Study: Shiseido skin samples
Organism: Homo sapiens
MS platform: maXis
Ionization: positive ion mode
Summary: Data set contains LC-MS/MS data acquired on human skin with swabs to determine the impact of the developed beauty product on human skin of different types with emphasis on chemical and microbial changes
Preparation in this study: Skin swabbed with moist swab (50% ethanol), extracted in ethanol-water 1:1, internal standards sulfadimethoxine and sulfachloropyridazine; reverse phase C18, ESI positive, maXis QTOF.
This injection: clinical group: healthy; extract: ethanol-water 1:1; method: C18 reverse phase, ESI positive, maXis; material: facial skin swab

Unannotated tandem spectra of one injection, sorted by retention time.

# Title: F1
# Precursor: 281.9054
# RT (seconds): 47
| mz | height (%) |
| --- | --- |
| 127.0093 | 18 |
| 209.8703 | 12 |
| 216.9433 | 19 |
| 227.8857 | 20 |
| 245.8978 | 18 |
| 252.0877 | 18 |
| 254.2943 | 4 |
| 258.1623 | 12 |
| 263.9073 | 100 |
| 264.0053 | 24 |
| 264.9018 | 27 |
| 281.9021 | 40 |
END

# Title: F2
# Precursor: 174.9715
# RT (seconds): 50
| mz | height (%) |
| --- | --- |
| 139.0690 | 59 |
| 148.0184 | 74 |
| 151.9590 | 66 |
| 156.9609 | 64 |
| 157.9982 | 100 |
| 159.0650 | 60 |
END

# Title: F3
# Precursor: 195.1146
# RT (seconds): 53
| mz | height (%) |
| --- | --- |
| 89.0586 | 43 |
| 133.0832 | 58 |
| 158.9713 | 53 |
| 166.0013 | 36 |
| 175.9966 | 33 |
| 176.9798 | 100 |
| 177.0013 | 54 |
| 178.9801 | 65 |
| 188.9718 | 44 |
END

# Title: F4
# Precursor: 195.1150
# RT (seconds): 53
| mz | height (%) |
| --- | --- |
| 89.0615 | 45 |
| 121.9615 | 6 |
| 126.0581 | 13 |
| 133.0866 | 51 |
| 151.0940 | 22 |
| 151.1765 | 5 |
| 152.0251 | 5 |
| 158.9658 | 13 |
| 171.9591 | 11 |
| 174.9801 | 26 |
| 175.9698 | 18 |
| 176.9779 | 100 |
| 177.1100 | 35 |
| 177.9770 | 21 |
| 178.1354 | 11 |
| 185.0322 | 20 |
| 188.9913 | 24 |
| 189.9969 | 11 |
END

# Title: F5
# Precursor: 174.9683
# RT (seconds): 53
| mz | height (%) |
| --- | --- |
| 106.9855 | 43 |
| 125.0057 | 46 |
| 156.9603 | 52 |
| 156.9747 | 49 |
| 157.9760 | 52 |
| 158.0003 | 100 |
| 158.9466 | 49 |
| 159.0772 | 51 |
| 171.8270 | 11 |
END

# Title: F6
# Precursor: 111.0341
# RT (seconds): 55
| mz | height (%) |
| --- | --- |
| 81.5142 | 23 |
| 88.0267 | 29 |
| 90.5235 | 73 |
| 98.5109 | 63 |
| 99.5311 | 100 |
| 100.0321 | 22 |
END

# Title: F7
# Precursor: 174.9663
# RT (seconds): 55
| mz | height (%) |
| --- | --- |
| 152.0277 | 60 |
| 154.9031 | 49 |
| 156.0128 | 54 |
| 156.9751 | 100 |
| 158.9721 | 71 |
END

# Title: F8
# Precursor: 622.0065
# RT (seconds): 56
| mz | height (%) |
| --- | --- |
| 252.9334 | 60 |
| 254.9196 | 27 |
| 269.9417 | 31 |
| 285.9505 | 31 |
| 291.9345 | 25 |
| 311.9372 | 29 |
| 330.9619 | 28 |
| 331.9556 | 26 |
| 351.9592 | 100 |
| 362.7979 | 28 |
| 386.8837 | 24 |
| 398.3488 | 24 |
| 415.9814 | 35 |
| 455.9884 | 29 |
| 477.9927 | 72 |
| 522.8400 | 40 |
| 530.1759 | 41 |
| 567.8079 | 37 |
END

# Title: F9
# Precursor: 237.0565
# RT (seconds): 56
| mz | height (%) |
| --- | --- |
| 88.0369 | 12 |
| 90.9934 | 71 |
| 115.0087 | 50 |
| 133.0144 | 50 |
| 173.0481 | 69 |
| 191.0588 | 32 |
| 195.0332 | 55 |
| 200.9473 | 75 |
| 209.0710 | 52 |
| 219.0520 | 100 |
| 221.0218 | 18 |
END

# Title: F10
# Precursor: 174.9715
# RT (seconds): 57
| mz | height (%) |
| --- | --- |
| 134.0084 | 51 |
| 134.9769 | 51 |
| 138.9614 | 56 |
| 141.0901 | 51 |
| 156.9742 | 100 |
| 157.9977 | 61 |
END

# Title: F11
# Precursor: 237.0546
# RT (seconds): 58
| mz | height (%) |
| --- | --- |
| 120.0783 | 10 |
| 130.9973 | 10 |
| 138.0150 | 10 |
| 167.0559 | 10 |
| 173.0663 | 12 |
| 179.0628 | 8 |
| 191.0619 | 21 |
| 192.0589 | 11 |
| 193.0377 | 8 |
| 209.0635 | 8 |
| 210.0757 | 14 |
| 219.0517 | 100 |
| 220.0616 | 12 |
| 220.1338 | 9 |
END

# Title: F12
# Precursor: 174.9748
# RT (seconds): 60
| mz | height (%) |
| --- | --- |
| 101.0581 | 16 |
| 125.0007 | 14 |
| 134.9850 | 24 |
| 138.9628 | 13 |
| 150.9916 | 12 |
| 158.0017 | 12 |
| 159.0793 | 19 |
| 174.9776 | 100 |
END

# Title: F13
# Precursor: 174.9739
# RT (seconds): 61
| mz | height (%) |
| --- | --- |
| 106.9923 | 60 |
| 115.0379 | 100 |
| 138.9706 | 61 |
| 139.9515 | 92 |
| 140.0866 | 32 |
| 144.0243 | 98 |
| 144.0441 | 84 |
| 158.0022 | 89 |
| 159.0877 | 64 |
| 169.9489 | 47 |
END

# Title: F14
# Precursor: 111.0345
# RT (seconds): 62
| mz | height (%) |
| --- | --- |
| 79.0138 | 62 |
| 88.0221 | 100 |
| 97.0282 | 69 |
END

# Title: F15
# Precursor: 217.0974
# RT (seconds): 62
| mz | height (%) |
| --- | --- |
| 129.1251 | 100 |
| 157.0832 | 83 |
| 215.0647 | 61 |
END

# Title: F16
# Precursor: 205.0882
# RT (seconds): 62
| mz | height (%) |
| --- | --- |
| 132.0799 | 6 |
| 144.0865 | 6 |
| 146.0604 | 25 |
| 159.0806 | 8 |
| 188.0716 | 100 |
| 189.0706 | 15 |
| 190.0761 | 4 |
| 191.2220 | 3 |
| 200.9617 | 3 |
END

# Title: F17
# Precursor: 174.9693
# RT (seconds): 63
| mz | height (%) |
| --- | --- |
| 97.0062 | 27 |
| 124.0829 | 17 |
| 138.9615 | 15 |
| 156.9648 | 21 |
| 157.0765 | 13 |
| 169.0257 | 19 |
| 174.9715 | 100 |
END

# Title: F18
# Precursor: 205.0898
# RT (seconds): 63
| mz | height (%) |
| --- | --- |
| 118.0647 | 4 |
| 139.0140 | 2 |
| 144.0795 | 3 |
| 145.0858 | 3 |
| 146.0630 | 3 |
| 159.0898 | 3 |
| 170.0597 | 4 |
| 181.9456 | 2 |
| 186.9455 | 3 |
| 188.0703 | 100 |
| 188.1733 | 2 |
| 188.9800 | 4 |
| 189.0704 | 15 |
| 195.9415 | 3 |
END

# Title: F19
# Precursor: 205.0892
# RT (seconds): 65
| mz | height (%) |
| --- | --- |
| 146.0595 | 8 |
| 159.0902 | 5 |
| 170.0573 | 3 |
| 188.0701 | 100 |
| 189.0731 | 15 |
END

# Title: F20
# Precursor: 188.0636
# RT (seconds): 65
| mz | height (%) |
| --- | --- |
| 118.0641 | 41 |
| 119.0617 | 15 |
| 123.0784 | 9 |
| 134.9417 | 22 |
| 144.0853 | 17 |
| 146.0602 | 100 |
| 152.9512 | 23 |
| 153.0111 | 7 |
| 162.0037 | 22 |
| 170.0836 | 3 |
| 170.9609 | 22 |
END

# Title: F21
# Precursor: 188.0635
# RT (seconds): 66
| mz | height (%) |
| --- | --- |
| 88.0740 | 8 |
| 118.0636 | 100 |
| 127.0683 | 6 |
| 132.9011 | 22 |
| 142.0650 | 22 |
| 144.0808 | 47 |
| 146.0599 | 55 |
| 146.9901 | 3 |
| 147.0628 | 25 |
| 152.9521 | 17 |
| 169.0380 | 46 |
| 170.0605 | 6 |
| 170.9642 | 13 |
END

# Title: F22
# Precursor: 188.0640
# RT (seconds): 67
| mz | height (%) |
| --- | --- |
| 114.0871 | 33 |
| 116.0593 | 18 |
| 126.0509 | 19 |
| 143.0686 | 23 |
| 144.0457 | 21 |
| 144.0800 | 38 |
| 146.0580 | 100 |
| 147.0629 | 17 |
| 152.9485 | 16 |
| 162.0040 | 23 |
| 170.0109 | 21 |
| 170.9714 | 16 |
END

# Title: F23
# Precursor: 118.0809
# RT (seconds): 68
| mz | height (%) |
| --- | --- |
| 99.0021 | 100 |
END

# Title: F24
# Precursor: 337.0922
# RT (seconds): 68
| mz | height (%) |
| --- | --- |
| 173.1412 | 19 |
| 182.9790 | 21 |
| 207.0405 | 31 |
| 294.9203 | 100 |
| 312.8369 | 20 |
| 320.2786 | 99 |
| 335.1385 | 56 |
END

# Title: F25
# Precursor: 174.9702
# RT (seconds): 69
| mz | height (%) |
| --- | --- |
| 97.0094 | 71 |
| 114.0869 | 81 |
| 120.9787 | 100 |
| 130.0416 | 74 |
| 139.9962 | 55 |
| 148.0495 | 60 |
| 156.9619 | 87 |
| 158.0013 | 86 |
END

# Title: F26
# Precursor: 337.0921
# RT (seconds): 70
| mz | height (%) |
| --- | --- |
| 196.0542 | 55 |
| 272.0258 | 66 |
| 282.9072 | 60 |
| 292.9230 | 33 |
| 308.9061 | 31 |
| 311.9374 | 100 |
| 312.9303 | 35 |
| 314.8497 | 34 |
| 327.0036 | 26 |
| 335.1375 | 48 |
| 335.2223 | 34 |
END

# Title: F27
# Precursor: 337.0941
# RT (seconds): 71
| mz | height (%) |
| --- | --- |
| 196.0295 | 72 |
| 279.0382 | 100 |
| 298.0650 | 59 |
| 318.0453 | 46 |
| 320.1294 | 37 |
| 332.1471 | 74 |
| 335.2127 | 30 |
END

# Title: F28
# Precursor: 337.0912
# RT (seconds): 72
| mz | height (%) |
| --- | --- |
| 141.0476 | 50 |
| 152.0825 | 63 |
| 172.8058 | 14 |
| 175.1351 | 51 |
| 205.0611 | 70 |
| 300.8982 | 46 |
| 310.9154 | 9 |
| 318.1144 | 46 |
| 319.1494 | 51 |
| 320.9018 | 72 |
| 329.8952 | 100 |
| 335.1852 | 88 |
| 335.2182 | 50 |
END

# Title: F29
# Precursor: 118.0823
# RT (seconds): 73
| mz | height (%) |
| --- | --- |
| 99.0038 | 41 |
| 118.0833 | 100 |
END

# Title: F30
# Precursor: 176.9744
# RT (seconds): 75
| mz | height (%) |
| --- | --- |
| 97.9716 | 53 |
| 131.9740 | 77 |
| 136.0713 | 54 |
| 139.9696 | 100 |
| 140.9602 | 78 |
| 141.9590 | 84 |
| 157.9589 | 68 |
| 158.0041 | 56 |
| 159.9625 | 36 |
END

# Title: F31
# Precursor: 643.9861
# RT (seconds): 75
| mz | height (%) |
| --- | --- |
| 133.1782 | 25 |
| 398.8059 | 89 |
| 548.1075 | 56 |
| 549.8010 | 100 |
| 551.4255 | 19 |
| 615.7767 | 73 |
END

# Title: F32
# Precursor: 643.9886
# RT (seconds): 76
| mz | height (%) |
| --- | --- |
| 307.8920 | 19 |
| 352.8443 | 95 |
| 510.4474 | 100 |
| 513.8535 | 28 |
| 525.4069 | 93 |
| 567.8389 | 90 |
| 570.2867 | 42 |
| 636.5138 | 84 |
| 642.4429 | 43 |
END

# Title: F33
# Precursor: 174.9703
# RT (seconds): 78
| mz | height (%) |
| --- | --- |
| 114.0887 | 38 |
| 115.0426 | 57 |
| 122.0154 | 51 |
| 125.0062 | 48 |
| 136.0755 | 35 |
| 154.0549 | 61 |
| 156.9721 | 39 |
| 158.0023 | 100 |
| 159.0787 | 56 |
END

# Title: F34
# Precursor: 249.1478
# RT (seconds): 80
| mz | height (%) |
| --- | --- |
| 85.0373 | 7 |
| 136.0730 | 100 |
| 137.0710 | 13 |
| 154.0853 | 17 |
| 178.0708 | 7 |
| 203.0512 | 6 |
| 230.9363 | 6 |
END

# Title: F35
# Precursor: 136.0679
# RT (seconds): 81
| mz | height (%) |
| --- | --- |
| 91.0541 | 100 |
| 118.0607 | 58 |
| 124.9730 | 69 |
| 125.1116 | 13 |
END

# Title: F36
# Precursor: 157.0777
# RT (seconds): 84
| mz | height (%) |
| --- | --- |
| 84.9563 | 100 |
| 123.0664 | 92 |
| 129.0596 | 50 |
| 149.0077 | 17 |
END

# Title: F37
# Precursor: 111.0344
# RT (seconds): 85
| mz | height (%) |
| --- | --- |
| 88.0219 | 100 |
| 91.0228 | 10 |
| 97.0268 | 29 |
| 99.0139 | 46 |
END

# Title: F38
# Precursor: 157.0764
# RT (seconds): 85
| mz | height (%) |
| --- | --- |
| 102.0903 | 85 |
| 106.9602 | 60 |
| 115.0441 | 21 |
| 133.9768 | 30 |
| 142.9800 | 13 |
| 154.9934 | 100 |
END

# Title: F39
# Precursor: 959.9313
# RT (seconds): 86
| mz | height (%) |
| --- | --- |
| 322.3026 | 15 |
| 391.1409 | 15 |
| 433.4748 | 74 |
| 606.7497 | 15 |
| 702.6469 | 28 |
| 707.5626 | 61 |
| 744.6100 | 43 |
| 763.8517 | 9 |
| 816.6611 | 86 |
| 825.9308 | 37 |
| 829.6720 | 100 |
| 844.9874 | 47 |
| 902.0204 | 40 |
| 958.0110 | 51 |
END

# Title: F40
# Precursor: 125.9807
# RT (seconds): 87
| mz | height (%) |
| --- | --- |
| 97.0991 | 42 |
| 99.0027 | 100 |
| 106.9900 | 45 |
| 107.0848 | 82 |
| 109.0987 | 40 |
| 118.0011 | 7 |
END

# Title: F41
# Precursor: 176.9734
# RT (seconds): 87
| mz | height (%) |
| --- | --- |
| 106.9981 | 26 |
| 113.9611 | 14 |
| 135.9419 | 25 |
| 136.0727 | 100 |
| 137.0794 | 27 |
| 158.0002 | 30 |
| 158.9704 | 42 |
| 159.9697 | 29 |
END

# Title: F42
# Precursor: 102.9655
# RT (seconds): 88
| mz | height (%) |
| --- | --- |
| 75.6103 | 4 |
| 84.9591 | 100 |
| 90.3185 | 6 |
| 91.0269 | 24 |
| 92.0400 | 29 |
| 100.5377 | 33 |
END

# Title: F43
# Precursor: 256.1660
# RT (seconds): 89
| mz | height (%) |
| --- | --- |
| 133.0896 | 10 |
| 151.0987 | 19 |
| 151.1444 | 4 |
| 173.1284 | 8 |
| 183.9996 | 17 |
| 195.1224 | 21 |
| 195.1359 | 16 |
| 200.9208 | 18 |
| 202.1510 | 15 |
| 218.9382 | 8 |
| 231.9310 | 12 |
| 232.0188 | 10 |
| 234.0657 | 30 |
| 236.9498 | 11 |
| 237.1980 | 14 |
| 239.1485 | 100 |
END

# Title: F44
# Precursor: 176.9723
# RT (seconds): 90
| mz | height (%) |
| --- | --- |
| 131.9733 | 45 |
| 136.0726 | 100 |
| 143.1095 | 47 |
| 159.9704 | 29 |
END

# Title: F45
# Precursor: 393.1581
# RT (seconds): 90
| mz | height (%) |
| --- | --- |
| 166.0552 | 98 |
| 195.1157 | 86 |
| 217.0709 | 62 |
| 243.1204 | 76 |
| 248.8206 | 85 |
| 251.0801 | 87 |
| 256.8833 | 100 |
| 276.0500 | 59 |
| 280.9772 | 20 |
| 293.1669 | 91 |
| 303.1052 | 41 |
| 337.9978 | 65 |
| 346.9197 | 54 |
| 374.8919 | 54 |
| 377.0756 | 59 |
| 378.1177 | 91 |
END

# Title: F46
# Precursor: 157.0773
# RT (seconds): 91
| mz | height (%) |
| --- | --- |
| 100.9681 | 20 |
| 106.9621 | 21 |
| 120.9788 | 14 |
| 125.9711 | 21 |
| 157.0811 | 100 |
END

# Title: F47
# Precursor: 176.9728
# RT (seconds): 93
| mz | height (%) |
| --- | --- |
| 83.0828 | 65 |
| 101.0579 | 100 |
| 106.9977 | 32 |
| 114.9600 | 34 |
| 140.9610 | 55 |
| 141.9562 | 94 |
| 157.9791 | 50 |
| 158.0044 | 55 |
| 158.9973 | 43 |
| 159.9674 | 73 |
END

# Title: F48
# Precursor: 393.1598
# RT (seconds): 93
| mz | height (%) |
| --- | --- |
| 237.0737 | 32 |
| 257.0746 | 77 |
| 267.8511 | 68 |
| 305.1165 | 44 |
| 313.9023 | 49 |
| 322.8685 | 100 |
| 336.8764 | 36 |
| 338.7751 | 41 |
| 346.9565 | 67 |
| 355.8911 | 41 |
| 390.0038 | 13 |
END

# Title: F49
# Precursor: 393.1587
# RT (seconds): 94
| mz | height (%) |
| --- | --- |
| 149.0238 | 31 |
| 185.9618 | 49 |
| 196.9856 | 75 |
| 224.1075 | 57 |
| 295.9771 | 35 |
| 299.0326 | 72 |
| 304.0948 | 94 |
| 321.0311 | 56 |
| 322.9482 | 47 |
| 360.2727 | 87 |
| 361.1445 | 68 |
| 363.8740 | 74 |
| 366.1697 | 12 |
| 369.9216 | 100 |
| 371.2063 | 53 |
| 391.0910 | 49 |
END

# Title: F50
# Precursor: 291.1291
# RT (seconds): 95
| mz | height (%) |
| --- | --- |
| 139.0966 | 23 |
| 227.0220 | 23 |
| 254.9879 | 38 |
| 256.8794 | 75 |
| 263.0735 | 100 |
| 289.1844 | 75 |
END

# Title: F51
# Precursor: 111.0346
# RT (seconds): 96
| mz | height (%) |
| --- | --- |
| 74.9740 | 48 |
| 79.0130 | 7 |
| 88.0229 | 69 |
| 91.0257 | 100 |
| 92.8794 | 10 |
| 97.0256 | 55 |
| 99.0131 | 50 |
| 99.0663 | 22 |
| 100.0286 | 59 |
END

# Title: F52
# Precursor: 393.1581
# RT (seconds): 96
| mz | height (%) |
| --- | --- |
| 101.0618 | 89 |
| 180.1160 | 37 |
| 277.8377 | 100 |
| 280.9204 | 67 |
| 296.1104 | 55 |
| 336.8765 | 60 |
| 372.9228 | 67 |
| 377.1700 | 68 |
| 391.2631 | 51 |
END

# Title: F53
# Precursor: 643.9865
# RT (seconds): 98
| mz | height (%) |
| --- | --- |
| 233.0685 | 60 |
| 300.9429 | 15 |
| 346.2421 | 15 |
| 374.4368 | 100 |
| 390.2088 | 15 |
| 417.0978 | 64 |
| 429.0300 | 32 |
| 454.0578 | 15 |
| 494.5641 | 63 |
| 500.7588 | 44 |
| 525.7077 | 70 |
| 531.2796 | 62 |
| 546.7985 | 47 |
| 572.3538 | 16 |
| 586.8157 | 46 |
| 595.8502 | 46 |
| 608.7682 | 46 |
END

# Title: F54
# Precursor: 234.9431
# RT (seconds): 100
| mz | height (%) |
| --- | --- |
| 86.9622 | 100 |
| 223.1057 | 91 |
END

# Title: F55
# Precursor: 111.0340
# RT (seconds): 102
| mz | height (%) |
| --- | --- |
| 79.0161 | 19 |
| 79.1365 | 8 |
| 81.5187 | 20 |
| 88.0232 | 17 |
| 88.1474 | 14 |
| 92.9873 | 17 |
| 98.5103 | 100 |
| 99.5303 | 45 |
END

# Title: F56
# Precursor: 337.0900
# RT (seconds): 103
| mz | height (%) |
| --- | --- |
| 95.0857 | 70 |
| 113.0486 | 70 |
| 129.0502 | 100 |
| 171.0591 | 26 |
| 207.1388 | 59 |
| 221.0667 | 87 |
| 225.1001 | 68 |
| 241.0069 | 47 |
| 277.2054 | 12 |
| 290.9046 | 76 |
| 291.0815 | 24 |
| 296.8720 | 90 |
| 310.9070 | 55 |
| 311.9076 | 50 |
| 319.2794 | 54 |
| 320.9009 | 37 |
| 322.9033 | 91 |
| 335.1905 | 69 |
END

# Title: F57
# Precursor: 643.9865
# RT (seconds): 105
| mz | height (%) |
| --- | --- |
| 225.0977 | 100 |
| 260.9694 | 64 |
| 262.8013 | 16 |
| 289.0700 | 80 |
| 358.9886 | 60 |
| 448.8620 | 74 |
| 464.8860 | 87 |
| 602.7863 | 76 |
| 641.5325 | 84 |
END

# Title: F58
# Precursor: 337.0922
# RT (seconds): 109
| mz | height (%) |
| --- | --- |
| 112.0822 | 57 |
| 159.0184 | 40 |
| 171.0643 | 53 |
| 173.0653 | 63 |
| 212.1269 | 38 |
| 215.0863 | 51 |
| 224.1287 | 40 |
| 239.2371 | 40 |
| 249.1386 | 46 |
| 275.9174 | 68 |
| 277.1271 | 40 |
| 290.9561 | 36 |
| 291.0647 | 77 |
| 294.9038 | 58 |
| 305.8786 | 60 |
| 308.9169 | 36 |
| 310.9751 | 51 |
| 335.1684 | 100 |
END

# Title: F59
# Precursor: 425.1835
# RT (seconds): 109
| mz | height (%) |
| --- | --- |
| 85.0431 | 83 |
| 165.0565 | 65 |
| 174.1826 | 15 |
| 215.8867 | 100 |
| 242.0774 | 68 |
| 257.0391 | 44 |
| 259.1142 | 71 |
| 308.9102 | 11 |
| 324.1051 | 16 |
| 334.7805 | 54 |
| 369.2858 | 15 |
| 377.1146 | 60 |
| 378.8727 | 64 |
| 403.1488 | 74 |
| 409.0562 | 87 |
| 418.1602 | 67 |
| 423.1915 | 41 |
END

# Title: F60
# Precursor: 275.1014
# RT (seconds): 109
| mz | height (%) |
| --- | --- |
| 90.9759 | 62 |
| 123.0772 | 91 |
| 129.1020 | 73 |
| 153.0896 | 68 |
| 200.0957 | 50 |
| 233.9139 | 55 |
| 234.9477 | 83 |
| 245.9850 | 91 |
| 252.9641 | 53 |
| 256.8971 | 64 |
| 257.1312 | 56 |
| 257.2459 | 100 |
| 266.9344 | 61 |
END
